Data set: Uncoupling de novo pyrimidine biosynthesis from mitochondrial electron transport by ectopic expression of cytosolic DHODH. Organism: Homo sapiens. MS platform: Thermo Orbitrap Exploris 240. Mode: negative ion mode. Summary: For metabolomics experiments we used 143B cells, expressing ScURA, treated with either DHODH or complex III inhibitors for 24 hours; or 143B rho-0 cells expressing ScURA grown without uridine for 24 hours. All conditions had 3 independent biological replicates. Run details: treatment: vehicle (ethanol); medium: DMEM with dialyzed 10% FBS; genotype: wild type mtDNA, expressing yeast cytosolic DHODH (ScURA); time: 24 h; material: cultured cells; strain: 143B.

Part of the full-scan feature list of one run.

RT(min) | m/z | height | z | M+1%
1.90 | 80.012 | 1.7e5 | - | -
1.92 | 641.091 | 1.2e5 | - | -
1.93 | 61.000 | 4.7e5 | - | -
1.93 | 290.029 | 2.2e5 | - | -
1.95 | 185.118 | 2.0e5 | - | -
1.97 | 103.999 | 1.8e5 | - | -
1.98 | 228.932 | 3.7e5 | - | -
2.01 | 253.217 | 1.6e5 | - | -
2.04 | 100.986 | 2.7e5 | - | -
2.04 | 312.011 | 2.2e5 | - | -
2.06 | 162.960 | 2.0e5 | - | -
2.06 | 116.929 | 1.6e5 | - | -
2.07 | 128.997 | 2.7e5 | - | -
2.09 | 178.903 | 1.4e5 | - | -
2.12 | 188.939 | 2.2e5 | - | -
2.12 | 108.996 | 1.6e5 | - | -
2.12 | 185.118 | 1.6e5 | - | -
2.14 | 166.994 | 1.5e5 | - | -
2.15 | 75.000 | 1.2e5 | - | -
2.17 | 71.014 | 2.2e5 | - | -
2.17 | 426.286 | 2.0e5 | - | -
2.17 | 237.134 | 1.5e5 | - | -
2.17 | 283.119 | 1.1e5 | - | -
2.18 | 77.013 | 8.8e5 | - | -
2.18 | 184.961 | 2.6e5 | - | -
2.20 | 122.968 | 2.9e5 | - | -
2.20 | 143.108 | 2.1e5 | - | -
2.22 | 98.949 | 3.1e5 | - | -
2.22 | 199.000 | 1.8e5 | - | -
2.26 | 112.986 | 4.4e5 | - | -
2.30 | 75.011 | 4.8e5 | - | -
2.31 | 309.171 | 1.2e5 | - | -
2.33 | 129.019 | 1.2e5 | - | -
2.34 | 87.045 | 1.5e5 | - | -
2.34 | 93.035 | 1.1e5 | - | -
2.36 | 253.217 | 2.1e5 | - | -
2.36 | 102.064 | 1.7e5 | - | -
2.37 | 818.555 | 2.5e5 | - | -
2.37 | 257.240 | 1.6e5 | - | -
2.37 | 292.192 | 1.2e5 | - | -
2.39 | 339.199 | 3.4e5 | - | -
2.41 | 206.047 | 2.0e5 | - | -
2.41 | 793.542 | 1.8e5 | - | -
2.41 | 166.994 | 1.7e5 | - | -
2.41 | 116.929 | 1.7e5 | - | -
2.41 | 162.982 | 1.4e5 | - | -
2.41 | 406.995 | 9.6e4 | - | -
2.42 | 115.076 | 2.6e5 | - | -
2.44 | 325.184 | 3.9e5 | - | -
2.44 | 205.160 | 2.7e5 | - | -
2.44 | 183.066 | 2.2e5 | - | -
2.44 | 103.999 | 1.3e5 | - | -
2.45 | 239.140 | 5.9e5 | - | -
2.45 | 235.121 | 5.3e5 | - | -
2.45 | 792.539 | 3.2e5 | - | -
2.45 | 115.004 | 2.2e5 | - | -
2.45 | 167.058 | 2.1e5 | - | -
2.45 | 846.587 | 2.0e5 | - | -
2.45 | 269.249 | 1.5e5 | - | -
2.47 | 293.176 | 4.9e5 | - | -
2.47 | 311.169 | 3.2e5 | - | -
2.47 | 221.155 | 2.6e5 | - | -
2.47 | 138.020 | 2.5e5 | - | -
2.47 | 820.571 | 2.4e5 | - | -
2.47 | 260.129 | 2.1e5 | - | -
2.49 | 297.153 | 1.8e5 | - | -
2.49 | 98.967 | 1.4e5 | - | -
2.50 | 115.040 | 1.3e6 | - | -
2.50 | 454.317 | 8.8e5 | 1 | 22
2.50 | 224.166 | 8.7e5 | - | -
2.50 | 171.066 | 4.7e5 | - | -
2.50 | 226.862 | 4.7e5 | - | -
2.50 | 283.119 | 3.0e5 | - | -
2.50 | 185.082 | 2.3e5 | - | -
2.50 | 157.087 | 1.6e5 | - | -
2.50 | 71.014 | 1.4e5 | - | -
2.52 | 85.030 | 1.5e6 | - | -
2.52 | 129.056 | 1.2e6 | - | -
2.52 | 454.111 | 1.0e6 | - | -
2.52 | 87.045 | 9.7e5 | - | -
2.52 | 217.119 | 5.7e5 | - | -
2.52 | 121.041 | 4.3e5 | - | -
2.52 | 427.289 | 4.1e5 | - | -
2.52 | 309.171 | 3.9e5 | - | -
2.52 | 187.109 | 3.8e5 | - | -
2.52 | 258.146 | 3.5e5 | - | -
2.52 | 143.071 | 3.3e5 | - | -
2.52 | 173.082 | 2.4e5 | - | -
2.52 | 241.217 | 1.7e5 | - | -
2.52 | 99.009 | 1.2e5 | - | -
2.53 | 191.083 | 2.9e5 | - | -
2.53 | 297.244 | 1.8e5 | - | -
2.55 | 166.051 | 3.5e5 | - | -
2.55 | 201.088 | 2.6e5 | - | -
2.56 | 117.019 | 2.6e5 | - | -
2.56 | 170.997 | 1.3e5 | - | -
2.59 | 165.041 | 2.4e5 | - | -
2.59 | 89.043 | 2.1e5 | - | -
2.59 | 178.903 | 1.6e5 | - | -
2.61 | 426.286 | 1.4e6 | - | -
2.61 | 192.034 | 4.0e5 | - | -
2.62 | 188.939 | 1.2e5 | - | -
2.64 | 61.000 | 5.8e5 | - | -
2.64 | 100.986 | 2.4e5 | - | -
2.64 | 61.001 | 2.2e5 | - | -
2.64 | 128.997 | 1.9e5 | - | -
2.64 | 116.929 | 1.5e5 | - | -
2.69 | 253.217 | 1.9e5 | - | -
2.69 | 131.071 | 1.4e5 | - | -
2.73 | 236.060 | 1.7e5 | - | -
2.76 | 84.009 | 3.1e5 | - | -
2.78 | 316.080 | 2.0e5 | - | -
2.78 | 325.185 | 1.6e5 | - | -
2.80 | 429.191 | 5.6e5 | - | -
2.81 | 459.196 | 1.3e6 | 1 | 22
2.81 | 303.081 | 3.4e5 | - | -
2.81 | 146.082 | 1.6e5 | - | -
2.81 | 700.288 | 1.4e5 | - | -
2.81 | 146.025 | 1.4e5 | - | -
2.83 | 281.099 | 8.3e5 | - | -
2.83 | 219.101 | 1.5e5 | - | -
2.84 | 88.040 | 6.4e5 | - | -
2.84 | 262.067 | 4.2e5 | - | -
2.84 | 481.178 | 2.9e5 | - | -
2.84 | 241.217 | 2.0e5 | - | -
2.84 | 522.220 | 2.0e5 | - | -
2.86 | 456.235 | 2.3e5 | - | -
2.86 | 115.077 | 1.8e5 | - | -
2.87 | 439.219 | 2.7e5 | - | -
2.87 | 185.155 | 1.0e5 | - | -
2.89 | 226.864 | 5.2e5 | - | -
2.89 | 185.118 | 1.4e5 | - | -
2.90 | 259.120 | 8.9e5 | - | -
2.90 | 299.026 | 1.5e5 | - | -
2.92 | 100.986 | 2.6e5 | - | -
2.92 | 164.002 | 2.2e5 | - | -
2.92 | 71.014 | 2.0e5 | - | -
2.92 | 110.976 | 1.5e5 | - | -
2.94 | 128.997 | 2.1e5 | - | -
2.97 | 60.986 | 6.0e5 | - | -
2.97 | 130.051 | 3.9e5 | - | -
2.97 | 60.009 | 2.5e5 | - | -
3.00 | 102.056 | 1.4e5 | - | -
3.00 | 114.020 | 1.0e5 | - | -
3.01 | 226.862 | 4.4e5 | - | -
3.01 | 165.041 | 1.5e5 | - | -
3.01 | 290.029 | 1.4e5 | - | -
3.03 | 190.072 | 3.5e5 | - | -
3.03 | 253.217 | 1.4e5 | - | -
3.04 | 122.968 | 1.5e5 | - | -
3.08 | 181.050 | 2.2e5 | - | -
3.08 | 297.244 | 1.8e5 | - | -
3.08 | 205.160 | 1.7e5 | - | -
3.09 | 373.083 | 2.3e5 | - | -
3.09 | 121.030 | 9.5e4 | - | -
3.11 | 281.249 | 2.8e5 | - | -
3.12 | 206.047 | 4.0e5 | - | -
3.12 | 325.185 | 2.1e5 | - | -
3.12 | 115.004 | 2.0e5 | - | -
3.15 | 257.240 | 1.8e5 | - | -
3.17 | 228.127 | 5.2e5 | - | -
3.17 | 60.986 | 5.0e5 | - | -
3.17 | 311.169 | 1.6e5 | - | -
3.17 | 224.166 | 1.5e5 | - | -
3.18 | 235.121 | 2.5e5 | - | -
3.18 | 241.217 | 1.7e5 | - | -
3.18 | 299.027 | 1.6e5 | - | -
3.20 | 308.116 | 3.3e5 | - | -
3.20 | 253.217 | 2.0e5 | - | -
3.20 | 339.199 | 1.7e5 | - | -
3.20 | 96.009 | 1.3e5 | - | -
3.21 | 160.062 | 4.1e5 | - | -
3.21 | 103.999 | 1.8e5 | - | -
3.23 | 269.249 | 9.7e4 | - | -
3.25 | 181.051 | 1.1e6 | - | -
3.25 | 116.929 | 1.3e5 | - | -
3.26 | 60.987 | 6.5e5 | - | -
3.26 | 61.005 | 2.6e5 | - | -
3.29 | 98.967 | 1.8e5 | - | -
3.29 | 185.118 | 1.7e5 | - | -
3.34 | 185.112 | 1.4e5 | - | -
3.39 | 60.986 | 7.2e5 | - | -
3.39 | 170.997 | 2.4e5 | - | -
3.39 | 317.079 | 1.8e5 | - | -
3.40 | 226.862 | 4.8e5 | - | -
3.40 | 190.010 | 3.2e5 | - | -
3.40 | 102.056 | 1.5e5 | - | -
3.42 | 255.237 | 1.9e5 | - | -
3.43 | 169.098 | 3.1e5 | - | -
3.43 | 128.997 | 1.5e5 | - | -
3.43 | 288.047 | 1.2e5 | - | -
3.45 | 60.009 | 2.3e5 | - | -
3.45 | 235.122 | 1.6e5 | - | -
3.45 | 157.087 | 1.2e5 | - | -
3.45 | 430.993 | 1.1e5 | - | -
3.46 | 235.073 | 2.5e5 | - | -
3.46 | 325.184 | 2.5e5 | - | -
3.48 | 101.024 | 2.5e5 | - | -
3.48 | 71.014 | 1.9e5 | - | -
3.50 | 147.045 | 1.1e6 | - | -
3.50 | 60.986 | 5.0e5 | - | -
3.50 | 60.981 | 2.5e5 | - | -
3.50 | 61.005 | 2.3e5 | - | -
3.50 | 238.128 | 1.8e5 | - | -
3.50 | 391.125 | 1.5e5 | - | -
3.50 | 269.249 | 1.5e5 | - | -
3.51 | 351.132 | 5.3e5 | - | -
3.51 | 116.929 | 1.9e5 | - | -
3.51 | 353.115 | 1.3e5 | - | -
3.53 | 204.064 | 5.0e5 | - | -
3.53 | 315.096 | 4.4e5 | - | -
3.53 | 337.078 | 2.2e5 | - | -
3.54 | 171.103 | 2.8e5 | - | -
3.54 | 538.193 | 2.2e5 | - | -
3.54 | 283.259 | 1.5e5 | - | -
3.54 | 297.244 | 1.4e5 | - | -
3.56 | 249.049 | 4.0e5 | - | -
3.56 | 311.169 | 1.8e5 | - | -
3.59 | 241.217 | 1.6e5 | - | -
3.60 | 146.966 | 1.3e6 | - | -
3.60 | 185.155 | 1.3e5 | - | -
3.62 | 98.967 | 1.8e5 | - | -
3.62 | 131.071 | 1.4e5 | - | -
3.64 | 213.013 | 5.6e5 | - | -
3.64 | 199.000 | 1.4e5 | - | -
3.64 | 355.187 | 1.4e5 | - | -
3.65 | 306.058 | 2.5e5 | - | -
3.67 | 273.076 | 4.4e5 | - | -
3.70 | 135.066 | 2.9e5 | - | -
3.71 | 60.009 | 1.9e5 | - | -
3.73 | 61.000 | 5.2e5 | - | -
3.74 | 91.040 | 4.1e5 | - | -
3.74 | 234.995 | 2.0e5 | - | -
3.74 | 128.997 | 1.7e5 | - | -
3.76 | 185.118 | 1.2e5 | - | -
3.76 | 76.970 | 1.2e5 | - | -
3.78 | 364.037 | 2.0e5 | - | -
3.79 | 73.030 | 5.8e5 | - | -
3.82 | 71.014 | 1.3e5 | - | -
3.84 | 283.259 | 1.6e5 | - | -
3.85 | 89.043 | 2.0e5 | - | -
3.87 | 281.249 | 2.3e5 | - | -
3.87 | 96.009 | 1.4e5 | - | -
3.88 | 213.013 | 8.7e5 | - | -
3.88 | 399.018 | 1.6e5 | - | -
3.90 | 60.986 | 5.4e5 | - | -
3.90 | 170.997 | 1.4e5 | - | -
3.92 | 490.147 | 4.5e5 | - | -
3.92 | 84.009 | 2.5e5 | - | -
3.93 | 190.010 | 3.9e5 | - | -
3.95 | 430.084 | 7.6e5 | - | -
3.95 | 226.862 | 4.8e5 | - | -
3.95 | 293.176 | 1.9e5 | - | -
3.95 | 257.240 | 1.9e5 | - | -
3.96 | 297.243 | 2.0e5 | - | -
3.96 | 253.217 | 1.9e5 | - | -
3.98 | 247.994 | 2.6e5 | - | -
4.01 | 227.961 | 1.1e6 | - | -
4.01 | 238.128 | 1.4e5 | - | -
4.04 | 184.961 | 2.8e5 | - | -
4.04 | 205.160 | 1.9e5 | - | -
4.05 | 581.109 | 3.1e5 | - | -
4.05 | 130.040 | 2.9e5 | - | -
4.05 | 87.009 | 2.5e5 | - | -
4.05 | 295.034 | 2.2e5 | - | -
4.05 | 641.172 | 2.1e5 | - | -
4.07 | 317.079 | 2.7e5 | - | -
4.07 | 96.009 | 1.4e5 | - | -
4.09 | 339.123 | 7.4e5 | - | -
4.09 | 301.042 | 4.2e5 | - | -
4.09 | 280.063 | 3.8e5 | - | -
4.10 | 150.017 | 4.3e5 | - | -
4.10 | 339.199 | 2.5e5 | - | -
4.10 | 399.018 | 1.8e5 | - | -
4.12 | 131.091 | 7.1e5 | - | -
4.12 | 368.107 | 2.1e5 | - | -
4.12 | 143.108 | 1.9e5 | - | -
4.13 | 325.185 | 1.9e5 | - | -
4.13 | 170.997 | 1.5e5 | - | -
4.15 | 257.078 | 6.4e5 | - | -
4.15 | 115.076 | 2.2e5 | - | -
4.15 | 452.066 | 1.9e5 | - | -
4.16 | 208.029 | 9.1e5 | - | -
4.18 | 155.010 | 9.0e5 | - | -
4.18 | 128.032 | 2.9e5 | - | -
4.18 | 111.020 | 2.7e5 | - | -
4.18 | 311.169 | 2.6e5 | - | -
4.18 | 60.009 | 2.2e5 | - | -
4.19 | 238.128 | 2.4e5 | - | -
4.22 | 165.041 | 2.1e5 | - | -
4.22 | 302.001 | 1.7e5 | - | -
4.26 | 297.070 | 2.6e5 | - | -
4.26 | 143.071 | 1.5e5 | - | -
4.29 | 85.030 | 2.6e5 | - | -
4.30 | 116.035 | 1.9e5 | - | -
4.32 | 226.864 | 4.0e5 | - | -
4.32 | 61.007 | 1.1e5 | - | -
4.35 | 61.000 | 4.9e5 | - | -
4.35 | 255.237 | 1.7e5 | - | -
4.35 | 168.050 | 1.6e5 | - | -
4.35 | 178.903 | 1.1e5 | - | -
4.36 | 71.014 | 3.6e5 | - | -
4.36 | 185.118 | 1.8e5 | - | -
4.38 | 297.243 | 1.5e5 | - | -
4.38 | 299.026 | 1.4e5 | - | -
4.38 | 102.056 | 1.4e5 | - | -
4.41 | 124.991 | 3.6e5 | - | -
4.41 | 237.134 | 1.8e5 | - | -
4.43 | 187.072 | 6.9e5 | - | -
4.43 | 100.986 | 2.0e5 | - | -
4.44 | 60.986 | 6.7e5 | - | -
4.44 | 60.999 | 5.7e5 | - | -
4.46 | 325.184 | 2.4e5 | - | -
4.46 | 74.025 | 2.2e5 | - | -
4.46 | 311.169 | 1.3e5 | - | -
4.47 | 115.004 | 1.3e6 | - | -
4.47 | 116.929 | 9.9e5 | - | -
4.47 | 194.906 | 3.3e5 | - | -
4.47 | 147.049 | 2.5e5 | - | -
4.47 | 89.043 | 1.6e5 | - | -
4.47 | 165.041 | 1.5e5 | - | -
4.50 | 253.217 | 1.5e5 | - | -
4.52 | 122.968 | 1.2e5 | - | -
4.55 | 231.023 | 2.4e5 | - | -
4.57 | 128.997 | 1.9e5 | - | -
4.58 | 60.999 | 7.5e5 | - | -
4.60 | 192.034 | 2.6e5 | - | -
4.61 | 226.864 | 3.5e5 | - | -
4.61 | 203.067 | 1.4e5 | - | -
4.64 | 185.118 | 1.2e5 | - | -
4.66 | 61.000 | 4.7e5 | - | -
4.66 | 206.047 | 3.3e5 | - | -
4.66 | 257.240 | 1.4e5 | - | -
4.67 | 167.035 | 2.3e5 | - | -
4.69 | 235.121 | 2.5e5 | - | -
4.69 | 299.068 | 2.1e5 | - | -
4.69 | 89.043 | 2.0e5 | - | -
4.69 | 129.039 | 1.3e5 | - | -
4.70 | 146.966 | 4.5e5 | - | -
4.70 | 188.036 | 4.0e5 | - | -
4.70 | 322.009 | 2.8e5 | - | -
4.70 | 294.001 | 1.7e5 | - | -
4.72 | 359.069 | 2.1e5 | - | -
4.72 | 205.160 | 1.3e5 | - | -
4.74 | 170.997 | 2.2e5 | - | -
4.74 | 337.087 | 1.9e5 | - | -
4.74 | 425.041 | 1.2e5 | - | -
4.75 | 60.009 | 2.5e5 | - | -
4.77 | 319.077 | 6.9e5 | - | -
4.77 | 168.050 | 1.7e5 | - | -
4.78 | 150.040 | 2.2e5 | - | -
4.78 | 165.041 | 1.9e5 | - | -
4.78 | 178.903 | 1.6e5 | - | -
4.80 | 233.021 | 4.0e5 | - | -
4.81 | 60.980 | 1.9e5 | - | -
4.81 | 297.244 | 1.5e5 | - | -
4.86 | 241.217 | 2.3e5 | - | -
4.86 | 102.056 | 2.2e5 | - | -
4.88 | 194.906 | 5.9e5 | - | -
4.88 | 256.094 | 3.8e5 | - | -
4.88 | 374.115 | 1.5e5 | - | -
4.89 | 171.066 | 7.7e5 | - | -
4.89 | 255.238 | 1.8e5 | - | -
4.89 | 103.999 | 1.6e5 | - | -
4.91 | 61.006 | 2.2e5 | - | -
4.92 | 205.160 | 1.7e5 | - | -
4.94 | 224.166 | 2.4e5 | - | -
4.94 | 122.968 | 1.5e5 | - | -
4.95 | 253.217 | 2.2e5 | - | -
4.97 | 100.986 | 2.4e5 | - | -
5.00 | 226.863 | 4.6e5 | - | -
5.00 | 257.240 | 2.1e5 | - | -
5.00 | 173.082 | 1.4e5 | - | -
5.00 | 172.070 | 1.4e5 | - | -
5.03 | 98.967 | 1.3e5 | - | -
5.03 | 297.244 | 1.3e5 | - | -
5.05 | 171.066 | 1.1e6 | - | -
5.05 | 429.154 | 8.8e5 | 1 | 21
5.05 | 288.060 | 2.7e5 | - | -
5.05 | 237.134 | 2.2e5 | - | -
5.05 | 115.076 | 1.8e5 | - | -
5.05 | 167.058 | 1.7e5 | - | -
5.05 | 166.994 | 1.0e5 | - | -
5.06 | 225.065 | 1.1e6 | - | -
5.06 | 414.170 | 6.5e5 | - | -
5.06 | 265.057 | 4.3e5 | - | -
5.06 | 61.001 | 1.6e5 | - | -
5.06 | 89.043 | 1.5e5 | - | -
5.06 | 414.108 | 1.5e5 | - | -
5.08 | 407.172 | 2.2e5 | - | -
5.09 | 204.086 | 9.0e5 | - | -
5.09 | 60.987 | 6.3e5 | - | -
5.09 | 61.000 | 6.0e5 | - | -
5.09 | 87.045 | 2.4e5 | - | -
5.09 | 61.004 | 1.6e5 | - | -
5.09 | 157.087 | 1.2e5 | - | -
5.11 | 269.249 | 1.0e5 | - | -
5.12 | 71.014 | 2.4e5 | - | -
5.12 | 451.136 | 2.4e5 | - | -
5.12 | 640.242 | 2.2e5 | - | -
